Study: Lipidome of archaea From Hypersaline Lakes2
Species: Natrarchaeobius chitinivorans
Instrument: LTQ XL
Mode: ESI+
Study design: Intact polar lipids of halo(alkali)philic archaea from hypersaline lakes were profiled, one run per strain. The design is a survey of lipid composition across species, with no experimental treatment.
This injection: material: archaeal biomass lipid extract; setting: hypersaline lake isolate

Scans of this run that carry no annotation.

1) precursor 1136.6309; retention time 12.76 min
{"ms2": [[1101.328, 12], [1033.390, 14], [1014.953, 12], [929.835, 12], [928.810, 32], [861.303, 15], [844.214, 14], [843.129, 41], [775.216, 17], [758.176, 24], [757.072, 75], [689.188, 35], [672.177, 18], [671.099, 100], [670.244, 16], [603.301, 46], [585.856, 15], [585.056, 72], [584.357, 30], [517.244, 46], [499.890, 11], [498.966, 70], [498.253, 14], [431.194, 33], [412.802, 60], [345.151, 28], [326.894, 74], [240.995, 28]]}

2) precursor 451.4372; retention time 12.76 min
{"ms2": [[449.423, 6], [434.413, 3], [433.428, 6], [432.449, 4], [431.393, 5], [415.299, 3], [407.356, 12], [404.480, 4], [364.419, 4], [363.326, 19], [302.343, 4], [301.180, 25], [284.328, 10], [283.316, 100], [265.178, 11], [258.319, 7], [257.211, 53], [239.214, 4], [227.255, 18], [221.202, 8], [195.211, 5], [177.163, 33], [133.075, 43]]}

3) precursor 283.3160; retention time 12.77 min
{"ms2": [[265.023, 6], [239.195, 14], [221.201, 5], [177.188, 100], [133.115, 81], [91.030, 4], [89.105, 57]]}

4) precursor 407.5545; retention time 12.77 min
{"ms2": [[362.416, 3], [361.418, 24], [360.388, 100]]}

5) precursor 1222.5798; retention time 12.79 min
{"ms2": [[1015.218, 17], [930.178, 10], [929.232, 21], [928.562, 24], [861.272, 15], [844.130, 15], [843.106, 63], [842.357, 13], [775.198, 19], [758.157, 22], [757.010, 87], [690.242, 13], [689.141, 36], [672.170, 23], [671.061, 90], [670.405, 13], [604.386, 11], [603.214, 37], [586.154, 21], [585.036, 84], [584.322, 17], [517.216, 39], [499.011, 100], [498.085, 16], [431.239, 32], [412.754, 72], [345.207, 30], [326.898, 61]]}

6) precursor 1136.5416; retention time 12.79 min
{"ms2": [[1100.839, 16], [947.348, 13], [929.282, 21], [928.628, 12], [844.062, 21], [842.851, 48], [775.295, 11], [758.181, 26], [756.920, 91], [751.578, 18], [690.231, 11], [689.182, 44], [671.998, 27], [671.057, 80], [670.401, 23], [603.131, 38], [586.137, 19], [585.007, 100], [517.170, 34], [498.911, 75], [431.249, 40], [413.852, 11], [412.930, 78], [411.820, 12], [345.242, 28], [327.912, 12], [326.959, 47], [240.920, 23]]}

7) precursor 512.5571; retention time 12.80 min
{"ms2": [[496.486, 11], [495.348, 42], [493.356, 4], [328.301, 13], [327.304, 100]]}

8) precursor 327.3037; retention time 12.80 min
{"ms2": [[309.246, 16], [283.281, 17], [265.262, 7], [239.267, 21], [221.219, 30], [178.176, 7], [177.193, 52], [133.069, 100]]}

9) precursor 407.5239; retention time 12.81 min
{"ms2": [[362.387, 3], [361.402, 23], [360.420, 100]]}

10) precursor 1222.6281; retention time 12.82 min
{"ms2": [[1015.084, 18], [930.058, 9], [929.111, 31], [861.308, 12], [844.053, 18], [843.043, 61], [775.186, 18], [758.230, 15], [757.127, 77], [756.245, 15], [690.222, 10], [689.182, 35], [672.054, 19], [671.027, 93], [670.355, 18], [604.286, 10], [603.222, 41], [586.073, 16], [585.031, 78], [584.392, 29], [517.263, 31], [498.959, 100], [498.333, 13], [431.179, 23], [413.777, 10], [412.845, 56], [345.142, 27], [327.019, 59]]}

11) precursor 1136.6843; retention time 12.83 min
{"ms2": [[1133.985, 14], [1119.408, 12], [1099.664, 13], [1014.922, 14], [928.974, 29], [844.163, 17], [843.066, 65], [775.225, 30], [758.077, 20], [757.054, 77], [756.380, 15], [751.703, 18], [689.258, 42], [672.027, 27], [670.971, 77], [670.164, 13], [603.276, 52], [585.910, 24], [584.867, 92], [517.211, 43], [499.939, 16], [498.827, 100], [431.185, 35], [412.814, 73], [345.172, 24], [326.980, 69], [326.334, 13], [241.072, 22]]}

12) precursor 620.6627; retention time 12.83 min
{"ms2": [[618.461, 6], [610.259, 6], [603.643, 13], [602.961, 38], [601.523, 11], [600.846, 6], [585.196, 17], [569.840, 10], [568.876, 24], [561.454, 6], [560.305, 10], [559.391, 15], [535.243, 6], [516.755, 17], [473.748, 4], [466.243, 7], [413.042, 5], [406.411, 6], [380.106, 9], [345.240, 10], [328.043, 5], [326.974, 14], [326.162, 5], [294.241, 9], [259.161, 6], [240.827, 26], [156.040, 8], [155.010, 100]]}

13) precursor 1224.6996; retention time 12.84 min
{"ms2": [[1015.117, 12], [947.301, 10], [930.033, 22], [929.041, 32], [861.083, 16], [844.106, 23], [843.026, 65], [775.274, 22], [758.009, 27], [757.092, 68], [756.476, 17], [690.312, 13], [689.278, 34], [672.268, 10], [671.165, 100], [670.283, 15], [603.247, 38], [586.051, 17], [584.962, 86], [517.194, 32], [499.999, 23], [498.964, 73], [498.293, 16], [431.143, 33], [413.012, 54], [412.072, 13], [345.135, 16], [327.011, 47]]}

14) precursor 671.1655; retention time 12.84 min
{"ms2": [[584.988, 100], [498.861, 5], [498.248, 6], [412.991, 8], [412.337, 11], [327.379, 10], [240.975, 14]]}

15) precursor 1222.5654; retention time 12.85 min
{"ms2": [[1187.093, 13], [1015.001, 21], [947.307, 12], [930.110, 19], [929.037, 34], [861.236, 17], [844.111, 20], [843.022, 67], [775.153, 21], [758.058, 23], [757.050, 80], [756.336, 20], [689.209, 28], [672.100, 28], [671.104, 95], [603.221, 39], [586.171, 18], [585.107, 87], [584.414, 26], [517.275, 39], [500.053, 14], [498.988, 100], [498.148, 18], [431.288, 40], [412.942, 67], [412.263, 17], [345.235, 28], [326.820, 77]]}

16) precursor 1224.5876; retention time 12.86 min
{"ms2": [[1101.155, 14], [1015.051, 21], [929.077, 49], [861.263, 19], [844.073, 27], [842.923, 76], [775.186, 19], [758.156, 29], [757.058, 92], [689.159, 37], [672.042, 32], [671.114, 96], [670.402, 23], [603.184, 48], [586.171, 25], [585.089, 100], [584.330, 18], [517.305, 39], [499.896, 23], [498.929, 79], [498.245, 23], [431.315, 37], [413.016, 58], [412.385, 24], [345.178, 27], [327.974, 16], [326.998, 74], [326.297, 17]]}

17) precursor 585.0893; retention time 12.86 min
{"ms2": [[525.288, 6], [500.365, 4], [498.843, 86], [487.979, 6], [412.897, 74], [327.151, 100], [309.148, 3], [155.196, 15]]}

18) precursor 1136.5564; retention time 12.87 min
{"ms2": [[1133.964, 25], [1119.132, 19], [1100.864, 17], [1099.935, 15], [928.886, 17], [844.073, 14], [843.238, 46], [842.536, 25], [775.267, 28], [758.136, 19], [756.976, 90], [689.304, 32], [671.905, 33], [670.973, 100], [670.291, 17], [603.335, 49], [585.883, 20], [585.007, 94], [584.305, 24], [517.189, 48], [499.078, 65], [498.453, 44], [431.167, 42], [412.802, 84], [406.433, 27], [345.181, 42], [327.109, 60], [326.384, 18]]}

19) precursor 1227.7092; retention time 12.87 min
{"ms2": [[1208.410, 15], [1143.608, 20], [1142.546, 85], [1141.601, 100], [1056.579, 37], [1055.504, 65], [970.688, 45], [969.576, 84], [932.059, 24], [884.607, 37], [883.543, 76], [846.016, 24], [798.559, 36], [797.480, 79], [759.192, 23], [758.128, 18], [712.472, 34], [711.444, 75], [673.985, 16], [673.027, 34], [671.935, 25], [625.368, 45], [586.971, 22], [584.875, 17], [500.003, 27], [498.878, 15], [413.951, 16], [326.818, 17]]}

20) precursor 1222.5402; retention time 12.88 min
{"ms2": [[1015.187, 14], [947.646, 11], [930.144, 12], [929.058, 38], [844.119, 18], [842.903, 53], [775.229, 26], [758.098, 31], [757.154, 65], [756.472, 31], [689.206, 32], [672.163, 24], [671.026, 88], [670.239, 9], [604.326, 13], [603.207, 48], [586.122, 19], [585.106, 100], [584.298, 18], [517.279, 39], [500.022, 15], [498.964, 75], [498.235, 22], [431.299, 30], [412.943, 46], [412.192, 21], [345.260, 24], [326.838, 84]]}

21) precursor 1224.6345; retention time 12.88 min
{"ms2": [[1205.163, 12], [1015.043, 30], [930.268, 12], [929.207, 46], [861.214, 18], [844.061, 26], [842.871, 73], [775.159, 26], [758.120, 31], [757.039, 100], [689.215, 36], [672.083, 37], [671.115, 99], [670.386, 23], [604.342, 17], [603.301, 42], [585.985, 26], [585.028, 90], [584.310, 29], [517.287, 43], [500.005, 20], [498.925, 88], [431.164, 38], [413.025, 68], [412.293, 20], [345.133, 25], [326.974, 68], [326.211, 14]]}

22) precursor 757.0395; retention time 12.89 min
{"ms2": [[670.954, 50], [669.952, 5], [584.892, 100], [498.751, 37], [413.085, 9], [326.858, 11]]}

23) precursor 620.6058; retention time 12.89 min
{"ms2": [[618.543, 5], [604.219, 6], [603.414, 23], [602.639, 20], [601.451, 9], [585.447, 4], [584.608, 5], [569.112, 37], [560.666, 5], [559.672, 21], [535.458, 8], [517.165, 11], [516.332, 8], [498.949, 5], [473.519, 4], [466.346, 7], [431.323, 6], [413.036, 5], [384.231, 5], [380.289, 8], [345.317, 7], [327.114, 20], [294.104, 8], [259.185, 8], [241.936, 5], [241.018, 30], [156.126, 6], [155.038, 100]]}

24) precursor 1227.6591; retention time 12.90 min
{"ms2": [[1208.267, 18], [1143.665, 26], [1142.631, 45], [1141.689, 100], [1056.615, 41], [1055.576, 60], [970.529, 26], [969.521, 52], [932.141, 13], [931.325, 13], [884.449, 25], [883.395, 64], [845.217, 13], [844.286, 14], [798.467, 36], [797.430, 73], [760.151, 15], [758.093, 13], [712.432, 19], [711.366, 50], [673.063, 15], [672.111, 15], [625.436, 24], [605.354, 14], [587.054, 22], [585.897, 14], [500.040, 16], [412.773, 16]]}

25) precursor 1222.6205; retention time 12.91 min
{"ms2": [[1100.915, 14], [1015.079, 13], [929.749, 11], [929.008, 41], [861.131, 14], [844.134, 23], [842.971, 52], [775.341, 24], [758.033, 22], [757.074, 70], [756.359, 22], [689.223, 33], [671.958, 28], [670.915, 73], [670.246, 13], [603.182, 36], [585.985, 25], [584.878, 100], [517.141, 34], [499.109, 60], [498.440, 31], [431.133, 39], [413.907, 11], [413.036, 47], [412.274, 22], [345.205, 29], [327.053, 46], [326.385, 14]]}

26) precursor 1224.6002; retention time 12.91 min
{"ms2": [[1014.966, 31], [929.240, 44], [928.438, 16], [861.204, 19], [844.124, 30], [843.046, 78], [842.326, 14], [775.205, 34], [758.055, 31], [757.030, 100], [756.214, 14], [690.187, 16], [689.153, 49], [672.159, 46], [671.167, 95], [670.537, 40], [603.214, 50], [585.988, 27], [585.090, 100], [584.372, 29], [517.226, 48], [500.001, 25], [499.072, 80], [498.289, 24], [431.206, 38], [412.846, 81], [345.125, 29], [326.898, 79]]}

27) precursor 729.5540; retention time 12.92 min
{"ms2": [[727.609, 7], [712.523, 27], [711.419, 100], [709.445, 4], [694.544, 7], [693.525, 34], [676.486, 4], [675.690, 19], [672.584, 9], [671.525, 65], [657.532, 7], [654.552, 8], [653.546, 42], [637.594, 4], [636.589, 4], [635.517, 37], [618.699, 5], [617.466, 15], [613.432, 5], [595.553, 9], [577.619, 8], [569.439, 6], [561.494, 5], [521.496, 4], [517.413, 4], [511.442, 4], [441.358, 4], [413.319, 4]]}

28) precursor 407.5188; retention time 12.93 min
{"ms2": [[361.446, 25], [360.327, 100]]}

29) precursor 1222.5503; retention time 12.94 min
{"ms2": [[1119.346, 14], [1015.010, 22], [929.230, 27], [861.258, 18], [844.113, 17], [843.207, 50], [842.424, 20], [775.221, 23], [758.049, 25], [757.060, 75], [756.354, 17], [689.257, 34], [671.938, 30], [670.995, 84], [670.309, 25], [603.176, 39], [586.108, 18], [585.021, 100], [584.233, 12], [517.194, 38], [500.069, 13], [499.010, 78], [498.398, 28], [431.151, 29], [412.826, 63], [345.267, 29], [327.058, 55], [326.358, 19]]}

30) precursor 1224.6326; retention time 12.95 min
{"ms2": [[1205.372, 11], [1015.207, 19], [930.031, 15], [929.016, 36], [861.227, 19], [843.941, 25], [842.913, 58], [775.248, 28], [758.091, 37], [757.022, 71], [756.350, 18], [690.281, 13], [689.202, 37], [672.033, 32], [671.010, 100], [603.161, 46], [586.010, 28], [585.021, 88], [584.107, 15], [517.192, 40], [500.022, 16], [499.013, 76], [498.342, 21], [431.324, 36], [413.894, 13], [412.774, 58], [345.174, 22], [326.892, 70]]}

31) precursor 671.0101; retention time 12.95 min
{"ms2": [[603.215, 9], [584.904, 100], [498.815, 70], [497.319, 7], [412.999, 23], [411.761, 4], [327.033, 42], [241.210, 14]]}

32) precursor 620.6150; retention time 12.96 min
{"ms2": [[604.091, 13], [603.263, 26], [602.501, 22], [601.450, 11], [600.688, 6], [585.425, 11], [569.879, 4], [568.950, 40], [567.482, 4], [560.667, 4], [559.705, 16], [535.235, 9], [517.180, 11], [516.393, 9], [498.840, 8], [466.121, 9], [431.323, 7], [384.275, 5], [380.197, 9], [363.252, 6], [345.173, 6], [327.006, 20], [294.060, 9], [259.152, 6], [242.029, 4], [240.976, 39], [156.191, 11], [155.065, 100]]}

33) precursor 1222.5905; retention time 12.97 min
{"ms2": [[1015.148, 15], [930.031, 11], [929.402, 14], [928.761, 34], [861.221, 15], [844.122, 21], [843.147, 46], [842.413, 23], [775.250, 21], [758.170, 20], [757.039, 86], [755.851, 10], [689.158, 33], [672.099, 23], [671.088, 100], [670.213, 15], [603.179, 42], [586.172, 21], [585.029, 87], [584.164, 15], [517.182, 36], [500.090, 11], [499.019, 85], [498.098, 18], [431.240, 34], [412.804, 66], [345.281, 24], [326.861, 85]]}

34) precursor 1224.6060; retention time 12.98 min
{"ms2": [[1205.415, 14], [1015.064, 17], [930.089, 13], [929.201, 32], [928.568, 15], [861.219, 18], [844.077, 31], [843.017, 64], [775.199, 22], [758.051, 25], [757.114, 87], [756.444, 19], [689.274, 35], [672.076, 40], [671.029, 100], [670.212, 19], [604.249, 18], [603.262, 35], [586.069, 18], [585.150, 87], [584.476, 33], [517.142, 39], [499.918, 25], [498.861, 81], [431.124, 34], [412.873, 68], [345.192, 24], [326.916, 78]]}

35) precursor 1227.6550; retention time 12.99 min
{"ms2": [[1207.196, 45], [1142.676, 60], [1141.630, 79], [1056.722, 41], [1055.504, 58], [969.522, 78], [930.990, 72], [884.515, 41], [883.383, 97], [845.050, 75], [843.909, 64], [797.426, 69], [759.139, 64], [758.142, 80], [711.392, 60], [690.174, 48], [673.077, 88], [671.980, 100], [670.867, 62], [587.080, 49], [586.124, 96], [585.005, 64], [500.235, 83], [499.058, 71], [414.126, 48], [413.055, 67], [327.936, 46], [326.833, 86]]}

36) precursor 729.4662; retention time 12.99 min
{"ms2": [[727.523, 4], [712.591, 17], [711.439, 100], [709.542, 5], [694.599, 7], [693.532, 32], [675.513, 16], [672.575, 9], [671.516, 50], [657.589, 6], [654.510, 4], [653.516, 37], [637.705, 4], [635.508, 27], [619.670, 4], [617.580, 15], [613.433, 7], [595.492, 7], [579.576, 5], [577.519, 6], [569.535, 5], [561.450, 5], [537.430, 4], [511.515, 4], [503.535, 4], [493.336, 5], [481.340, 4], [459.346, 4]]}

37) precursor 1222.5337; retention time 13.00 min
{"ms2": [[1101.926, 9], [1014.974, 11], [930.066, 12], [929.030, 39], [861.159, 20], [844.081, 22], [842.953, 58], [775.148, 21], [758.162, 12], [757.181, 72], [756.514, 25], [689.281, 39], [672.002, 29], [671.027, 100], [670.249, 13], [603.275, 44], [586.047, 13], [585.072, 93], [584.068, 18], [517.281, 36], [499.942, 20], [498.875, 85], [498.210, 18], [431.198, 34], [412.837, 61], [345.150, 27], [327.997, 10], [326.911, 77]]}

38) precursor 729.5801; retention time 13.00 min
{"ms2": [[727.514, 15], [712.494, 36], [711.550, 100], [710.926, 22], [709.633, 6], [694.614, 11], [693.484, 54], [675.606, 24], [672.605, 12], [671.447, 83], [657.515, 8], [654.614, 8], [653.429, 48], [637.568, 6], [636.651, 5], [635.634, 42], [617.534, 24], [613.382, 11], [595.427, 10], [579.521, 9], [577.584, 7], [569.545, 8], [561.457, 8], [559.513, 6], [551.558, 6], [541.563, 6], [493.516, 8], [441.460, 7]]}

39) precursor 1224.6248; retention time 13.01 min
{"ms2": [[1015.128, 23], [947.116, 16], [930.168, 15], [929.036, 38], [861.271, 15], [844.188, 20], [843.179, 58], [842.514, 18], [775.360, 20], [758.098, 29], [757.012, 89], [689.252, 40], [671.984, 36], [671.056, 95], [670.305, 22], [603.195, 38], [586.034, 32], [584.967, 100], [584.239, 16], [517.176, 41], [500.020, 20], [499.000, 99], [431.201, 40], [413.986, 16], [412.885, 72], [345.208, 27], [327.047, 66], [326.303, 16]]}

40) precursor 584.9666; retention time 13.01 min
{"ms2": [[517.425, 6], [498.871, 100], [412.963, 77], [411.455, 9], [407.999, 4], [345.020, 7], [327.138, 19], [326.026, 6], [241.103, 16], [155.066, 14]]}

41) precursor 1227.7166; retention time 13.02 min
{"ms2": [[1143.681, 17], [1142.724, 57], [1141.649, 100], [1056.651, 37], [1055.630, 61], [970.487, 36], [969.504, 91], [932.233, 19], [884.468, 36], [883.423, 87], [846.020, 22], [845.065, 21], [798.493, 32], [797.524, 92], [759.143, 21], [758.236, 18], [712.503, 41], [711.378, 59], [673.386, 28], [672.196, 19], [625.412, 31], [587.102, 15], [586.146, 25], [585.101, 15], [499.899, 20], [499.012, 16], [413.934, 18], [326.848, 20]]}

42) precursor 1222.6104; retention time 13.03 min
{"ms2": [[1101.029, 12], [1015.070, 11], [929.993, 13], [929.088, 22], [928.424, 17], [844.050, 15], [842.985, 56], [775.141, 18], [758.220, 16], [757.141, 89], [756.441, 22], [689.265, 31], [672.096, 20], [671.117, 81], [670.303, 17], [603.258, 41], [586.105, 19], [585.024, 100], [584.071, 12], [517.189, 38], [499.982, 18], [498.816, 72], [431.198, 33], [413.736, 13], [412.927, 53], [412.275, 17], [345.103, 25], [326.967, 61]]}

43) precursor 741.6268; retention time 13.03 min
{"ms2": [[739.810, 6], [725.518, 3], [724.608, 31], [723.556, 94], [722.252, 100], [721.350, 7], [705.536, 8], [704.582, 9], [703.660, 9], [682.554, 6], [681.693, 10], [663.616, 4], [646.589, 4], [639.609, 4], [636.329, 5], [618.107, 4], [581.589, 4], [580.483, 3], [561.501, 4], [532.267, 4], [467.518, 4], [450.363, 3], [385.430, 7], [384.337, 30], [380.009, 4], [357.306, 11], [356.238, 19], [310.283, 7]]}

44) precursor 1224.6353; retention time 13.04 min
{"ms2": [[1205.222, 14], [1016.029, 11], [1014.990, 16], [930.035, 13], [929.039, 34], [861.258, 13], [844.189, 20], [843.186, 53], [842.299, 12], [775.222, 21], [758.088, 26], [757.110, 68], [756.428, 18], [689.224, 32], [672.017, 29], [670.954, 100], [604.254, 10], [603.226, 33], [586.020, 24], [584.889, 83], [517.193, 31], [499.978, 15], [498.924, 72], [431.151, 30], [413.046, 45], [412.445, 17], [345.258, 19], [327.001, 47]]}

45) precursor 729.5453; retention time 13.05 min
{"ms2": [[727.454, 9], [712.524, 25], [711.517, 100], [710.832, 8], [694.559, 12], [693.582, 43], [675.525, 18], [672.616, 9], [671.486, 61], [657.646, 6], [654.600, 8], [653.554, 49], [637.555, 6], [635.505, 39], [617.565, 20], [613.547, 8], [595.585, 8], [579.560, 5], [577.408, 12], [569.526, 6], [561.570, 5], [533.620, 4], [511.456, 5], [493.410, 5], [481.366, 4], [467.451, 4], [441.474, 7], [368.387, 4]]}

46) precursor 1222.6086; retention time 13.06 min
{"ms2": [[1100.934, 9], [1015.129, 14], [929.162, 31], [861.391, 13], [843.960, 15], [843.007, 54], [775.163, 20], [758.014, 23], [757.008, 64], [756.343, 17], [690.232, 11], [689.174, 34], [671.984, 23], [670.971, 100], [604.227, 12], [603.209, 41], [586.112, 17], [585.042, 72], [584.413, 20], [517.188, 33], [500.087, 11], [499.021, 74], [498.249, 14], [431.195, 30], [412.969, 59], [412.134, 11], [345.159, 22], [326.885, 77]]}

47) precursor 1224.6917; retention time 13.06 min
{"ms2": [[1205.324, 16], [1015.097, 17], [930.141, 12], [929.109, 34], [861.256, 14], [844.034, 19], [843.211, 45], [842.547, 27], [776.186, 11], [775.248, 27], [758.015, 25], [756.925, 85], [689.150, 35], [672.022, 32], [670.946, 100], [603.170, 32], [586.088, 26], [585.071, 60], [584.457, 24], [517.178, 34], [500.006, 17], [499.043, 75], [498.270, 15], [431.209, 31], [413.038, 48], [412.226, 16], [345.248, 22], [326.940, 65]]}

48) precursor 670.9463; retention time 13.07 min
{"ms2": [[585.071, 100], [584.218, 21], [499.397, 40], [498.754, 79], [498.123, 31], [496.655, 8], [413.068, 36], [327.056, 45], [240.838, 3], [155.007, 3]]}

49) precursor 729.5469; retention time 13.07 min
{"ms2": [[727.602, 6], [712.536, 27], [711.443, 100], [709.623, 4], [694.577, 10], [693.543, 41], [675.506, 18], [672.600, 10], [671.488, 72], [657.602, 7], [654.622, 5], [653.519, 44], [637.573, 7], [636.493, 6], [635.466, 37], [617.583, 19], [613.487, 4], [595.503, 12], [579.579, 7], [577.619, 8], [569.611, 7], [561.377, 4], [511.490, 4], [499.458, 5], [493.424, 4], [481.466, 4], [467.418, 4], [441.375, 6]]}

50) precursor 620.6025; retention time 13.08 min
{"ms2": [[618.628, 8], [604.284, 8], [603.409, 48], [602.621, 19], [601.491, 14], [585.745, 5], [584.969, 9], [570.503, 8], [569.544, 12], [568.733, 20], [559.556, 27], [535.163, 29], [526.062, 8], [517.360, 17], [516.492, 16], [431.209, 9], [412.211, 5], [406.422, 10], [385.413, 6], [384.282, 9], [380.314, 9], [363.203, 13], [345.233, 16], [327.122, 17], [294.285, 6], [259.117, 6], [241.020, 37], [155.090, 100]]}

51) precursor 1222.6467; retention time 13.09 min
{"ms2": [[1101.130, 14], [1015.087, 16], [929.170, 44], [861.261, 17], [844.173, 18], [843.330, 51], [842.596, 25], [775.178, 26], [758.086, 26], [757.068, 98], [756.306, 23], [689.242, 33], [672.110, 29], [671.060, 100], [670.423, 20], [603.338, 42], [585.993, 26], [584.949, 99], [584.296, 19], [517.196, 28], [499.900, 17], [498.934, 80], [431.219, 39], [414.031, 14], [412.801, 85], [345.155, 25], [327.018, 76], [326.299, 14]]}
